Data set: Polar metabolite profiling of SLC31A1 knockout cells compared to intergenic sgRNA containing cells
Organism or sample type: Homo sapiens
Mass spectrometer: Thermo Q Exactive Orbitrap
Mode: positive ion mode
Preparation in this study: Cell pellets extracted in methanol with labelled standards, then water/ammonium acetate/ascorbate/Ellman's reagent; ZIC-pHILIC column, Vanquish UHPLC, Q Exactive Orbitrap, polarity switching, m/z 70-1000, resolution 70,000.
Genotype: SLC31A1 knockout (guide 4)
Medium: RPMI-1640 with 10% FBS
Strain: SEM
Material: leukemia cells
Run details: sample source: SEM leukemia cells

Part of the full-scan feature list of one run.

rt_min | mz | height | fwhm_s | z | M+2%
3.88 | 197.056 | 1.9e6 | 15 | 1 | -
3.88 | 215.066 | 7.2e5 | 16 | - | -
3.88 | 232.118 | 4.2e5 | 33 | - | -
3.88 | 331.147 | 3.8e5 | 15 | - | -
3.90 | 285.108 | 1.5e6 | 34 | - | -
3.90 | 241.150 | 7.1e5 | 26 | - | -
3.90 | 171.084 | 5.6e5 | 11 | - | -
3.90 | 202.107 | 4.2e5 | 32 | - | -
3.90 | 116.071 | 3.8e5 | 26 | - | -
3.90 | 181.061 | 2.6e5 | 33 | - | -
3.90 | 422.977 | 2.5e5 | 33 | - | -
3.92 | 217.082 | 2.2e6 | 18 | 1 | -
3.92 | 104.070 | 2.0e6 | 6 | - | -
3.92 | 200.103 | 9.3e5 | 17 | - | -
3.92 | 382.070 | 7.3e5 | 33 | - | -
3.92 | 276.107 | 3.8e5 | 40 | - | -
3.92 | 453.932 | 3.5e5 | 18 | - | -
3.92 | 446.221 | 3.3e5 | 41 | - | -
3.92 | 188.128 | 2.4e5 | 24 | - | -
3.92 | 280.081 | 2.3e5 | 29 | - | -
3.94 | 189.087 | 1.8e6 | 16 | - | -
3.94 | 212.103 | 4.5e5 | 24 | - | -
3.94 | 224.092 | 4.1e5 | 24 | - | -
3.94 | 259.129 | 3.2e5 | 39 | - | -
3.94 | 445.734 | 3.1e5 | 20 | - | -
3.96 | 445.945 | 1.7e6 | 38 | 1 | 11
3.96 | 248.113 | 1.5e6 | 22 | 1 | -
3.96 | 234.133 | 1.3e6 | 30 | - | -
3.96 | 428.951 | 6.9e5 | 37 | - | -
3.96 | 256.129 | 5.1e5 | 44 | - | -
3.96 | 260.113 | 4.5e5 | 30 | - | -
3.96 | 663.453 | 2.5e5 | 48 | - | -
3.97 | 200.092 | 1.5e6 | 18 | - | -
3.97 | 445.952 | 1.3e6 | 31 | - | -
3.97 | 240.086 | 8.5e5 | 20 | - | -
3.97 | 245.065 | 7.5e5 | 16 | - | -
3.97 | 140.107 | 5.7e5 | 28 | - | -
3.97 | 445.936 | 5.7e5 | 36 | - | -
3.97 | 846.903 | 4.6e5 | 21 | 1 | -
3.97 | 229.090 | 4.2e5 | 28 | - | -
3.97 | 446.028 | 2.5e5 | 24 | - | -
3.97 | 284.124 | 2.3e5 | 30 | - | -
3.99 | 449.968 | 1.2e6 | 32 | 1 | -
3.99 | 229.082 | 6.1e5 | 31 | - | -
3.99 | 343.113 | 3.2e5 | 15 | - | -
3.99 | 250.092 | 2.3e5 | 20 | - | -
4.01 | 104.071 | 2.2e6 | 7 | - | -
4.01 | 123.055 | 1.4e6 | 23 | 1 | -
4.01 | 268.081 | 6.9e5 | 23 | - | -
4.01 | 446.228 | 4.6e5 | 20 | - | -
4.01 | 175.060 | 3.6e5 | 10 | - | -
4.01 | 111.493 | 3.5e5 | 40 | - | -
4.01 | 226.082 | 2.8e5 | 26 | - | -
4.03 | 242.102 | 8.0e5 | 23 | - | -
4.03 | 283.092 | 4.6e5 | 20 | - | -
4.03 | 256.045 | 3.2e5 | 24 | - | -
4.05 | 227.102 | 1.8e6 | 26 | 1 | -
4.05 | 74.060 | 8.6e5 | 16 | - | -
4.05 | 446.019 | 5.0e5 | 38 | - | -
4.05 | 445.726 | 4.6e5 | 38 | - | -
4.05 | 301.103 | 3.9e5 | 31 | - | -
4.05 | 298.092 | 3.4e5 | 52 | - | -
4.05 | 300.107 | 3.1e5 | 24 | - | -
4.05 | 502.004 | 3.1e5 | 14 | - | -
4.05 | 445.927 | 2.6e5 | 31 | - | -
4.07 | 195.076 | 1.3e6 | 20 | - | -
4.07 | 230.102 | 7.6e5 | 29 | - | -
4.07 | 273.108 | 4.2e5 | 50 | - | -
4.07 | 288.107 | 3.5e5 | 46 | - | -
4.07 | 271.092 | 2.7e5 | 16 | - | -
4.09 | 172.097 | 3.9e5 | 25 | - | -
4.09 | 262.201 | 2.8e5 | 31 | - | -
4.11 | 226.118 | 1.1e6 | 31 | - | -
4.11 | 180.087 | 9.3e5 | 26 | - | -
4.11 | 842.950 | 5.1e5 | 29 | - | -
4.11 | 247.082 | 4.9e5 | 22 | - | -
4.11 | 252.086 | 2.3e5 | 54 | - | -
4.13 | 191.081 | 5.1e5 | 22 | - | -
4.13 | 189.123 | 4.0e5 | 19 | - | -
4.13 | 304.102 | 3.3e5 | 31 | - | -
4.13 | 185.056 | 3.0e5 | 26 | - | -
4.13 | 133.076 | 2.8e5 | 39 | - | -
4.13 | 112.050 | 2.5e5 | 10 | - | -
4.15 | 258.080 | 9.7e5 | 41 | - | -
4.15 | 230.066 | 7.9e5 | 19 | - | -
4.15 | 168.113 | 6.4e5 | 25 | - | -
4.15 | 336.023 | 3.0e5 | 33 | - | -
4.15 | 316.102 | 3.0e5 | 52 | - | -
4.15 | 469.201 | 2.4e5 | 23 | - | -
4.17 | 175.108 | 6.9e5 | 42 | - | -
4.17 | 151.087 | 6.8e5 | 29 | - | -
4.17 | 272.124 | 2.2e5 | 73 | - | -
4.18 | 109.052 | 2.7e5 | 11 | - | -
4.20 | 185.044 | 2.0e6 | 22 | 1 | -
4.20 | 141.066 | 1.9e6 | 18 | 1 | -
4.20 | 175.071 | 3.5e5 | 14 | - | -
4.20 | 286.092 | 3.4e5 | 38 | - | -
4.20 | 155.034 | 2.4e5 | 8 | - | -
4.22 | 203.103 | 1.6e6 | 31 | - | -
4.22 | 262.092 | 7.3e5 | 33 | - | -
